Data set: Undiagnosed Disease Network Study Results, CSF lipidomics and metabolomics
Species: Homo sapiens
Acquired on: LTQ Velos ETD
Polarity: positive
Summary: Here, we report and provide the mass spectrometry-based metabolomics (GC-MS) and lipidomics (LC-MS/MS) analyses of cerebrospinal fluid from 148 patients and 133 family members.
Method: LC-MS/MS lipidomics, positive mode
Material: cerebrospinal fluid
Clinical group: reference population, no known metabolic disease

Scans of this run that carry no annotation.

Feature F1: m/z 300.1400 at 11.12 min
168.1534   909
203.0999   1074
212.2426   2690
240.1216   1654
255.2616   756
256.1076   571
272.2041   2409
282.2605   6864
283.2386   10000
283.9961   624

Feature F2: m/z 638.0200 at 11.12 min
261.0439   224
337.0236   348
393.0854   962
525.1796   2625
526.1828   1470
581.2421   10000
582.2449   6890

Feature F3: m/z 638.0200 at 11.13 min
525.1882   411
526.2667   318
581.2933   10000
582.2772   6543
629.3284   271

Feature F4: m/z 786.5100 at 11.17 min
374.2091   2461
435.3062   646
468.0375   417
533.2422   10000
701.1547   952
704.9414   551
726.3017   441
728.6206   761
768.5223   569
769.6298   740

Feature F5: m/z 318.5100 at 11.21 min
95.1342   10000
102.1094   484
112.0870   566
124.1423   490
165.1613   1043
185.2346   445
197.2516   445
232.2001   1119
259.9037   498
300.8048   342

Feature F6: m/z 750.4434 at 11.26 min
185.0860   150
241.0970   112
314.0810   2002
315.1392   142
370.1247   698
532.2172   5122
533.2283   711
588.3143   445
750.4522   10000

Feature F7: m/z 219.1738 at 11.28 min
159.1255   2471
161.1622   751
163.1696   974
172.1024   946
175.0439   1984
177.9008   6631
191.0892   2725
201.0473   5615
202.1628   1171
203.1504   10000

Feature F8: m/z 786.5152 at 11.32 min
350.0762   3080
502.1475   1403
533.0757   1679
568.3297   4809
727.4619   1987
728.3635   1080
729.4995   2095
730.4322   10000
768.7571   2684
769.6797   1913

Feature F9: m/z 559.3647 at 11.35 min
91.9167   1488
240.9055   3892
324.2608   2013
389.1889   5931
445.2495   7467
447.2091   10000
455.4819   1522
501.3128   3806
503.2712   8633
520.7936   1540

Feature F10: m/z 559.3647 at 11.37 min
447.3098   1628
474.2205   761
498.7686   1590
499.5439   1739
501.2957   4026
503.3104   9899
523.3994   914
540.6180   1776
541.4999   10000
542.4851   5854

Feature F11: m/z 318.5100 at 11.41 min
95.1291   10000
98.1194   666
110.1398   2947
122.1422   714
206.8117   1448
238.2798   543
254.7150   444
290.3635   739
300.2049   1156
300.8795   671

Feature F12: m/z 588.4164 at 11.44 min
492.9233   1974
500.6860   2017
501.3408   10000
503.2704   4219
528.1462   1966
529.5464   2645
531.1287   3177
569.5414   3826
570.6427   5934
571.5466   2532

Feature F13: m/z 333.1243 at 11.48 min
277.0623   10000
333.1248   8721

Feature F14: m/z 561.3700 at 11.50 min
445.1847   1350
463.3591   3057
501.2496   6885
502.2683   6870
503.3052   2416
504.2767   9233
505.2024   10000
525.2509   1899
542.3656   1572
543.4815   2524

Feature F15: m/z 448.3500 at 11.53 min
142.1675   4966
149.0879   2156
181.0968   2178
289.2036   5181
290.0726   10000
306.3063   1975
308.2459   1925
392.3179   2727
402.3742   3264
430.4756   1525

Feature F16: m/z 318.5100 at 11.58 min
95.1238   9043
96.0599   1204
108.1339   1504
111.1374   10000
127.1564   5405
142.1879   1024
143.1818   2014
258.2553   532
275.7748   1088
300.3662   513

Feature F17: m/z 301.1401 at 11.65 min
171.1224   281
231.2505   307
241.0285   415
243.0511   392
245.1948   377
255.1263   294
269.1845   365
282.7217   477
283.3294   1217
301.1381   10000

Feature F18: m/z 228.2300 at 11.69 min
88.1192   1007
102.0942   794
145.1715   547
169.1208   1655
170.1081   1399
175.1194   1770
186.1116   967
193.1288   10000
210.2142   3562
211.1747   8213

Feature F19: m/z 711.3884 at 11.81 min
626.0427   245
626.8844   210
629.5080   215
651.4575   352
653.3605   10000
654.0027   520
675.5233   386
692.5493   220
693.5654   244

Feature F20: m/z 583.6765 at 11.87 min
219.0797   8475
493.3716   2758
498.3021   3110
523.2119   3183
524.4810   3696
525.4711   10000
527.0961   6736
565.2820   5487
566.4510   3215
574.8045   1619

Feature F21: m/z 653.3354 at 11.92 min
227.0470   469
281.1302   472
283.1093   1663
311.1408   920
337.1927   577
367.2035   936
447.1697   443
541.2111   1121
597.2745   5488
653.3369   10000

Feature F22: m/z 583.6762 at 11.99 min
219.1016   10000
413.3630   1552
493.4643   1654
523.3105   2085
524.1931   1315
525.2742   3843
527.2421   2905
547.3430   1199
565.4417   2433
566.4117   2852

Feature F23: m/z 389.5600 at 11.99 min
89.0783   10000
333.2574   264
371.2553   432
372.3045   369

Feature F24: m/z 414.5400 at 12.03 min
104.0705   341
114.0662   396
115.0724   10000
146.0925   3130
147.0961   940
301.1409   689
302.1443   408

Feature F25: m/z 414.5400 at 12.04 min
114.0459   436
115.0549   10000
146.0766   836
147.0396   289
301.1395   504
302.1271   547

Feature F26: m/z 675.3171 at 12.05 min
469.0959   10000
470.0307   719
619.2134   509

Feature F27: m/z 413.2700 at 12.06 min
128.1478   725
146.1373   10000
147.1068   631
284.3347   534
301.1499   1133

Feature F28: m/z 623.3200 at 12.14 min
147.1168   242
148.1202   142
244.9973   186
377.0911   143
378.0951   168
379.0965   113
433.1540   687
434.1570   1539
435.1596   1139
623.3166   10000

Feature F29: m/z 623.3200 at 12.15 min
272.2087   1006
336.1771   898
337.2230   689
433.1359   3269
434.1652   6963
435.1622   3820
510.1990   2185
511.1960   3484
566.3125   3315
567.2574   10000

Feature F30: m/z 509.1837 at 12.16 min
223.0407   1312
279.1004   860
397.0408   483
453.0812   10000
453.8210   214
509.1813   1154
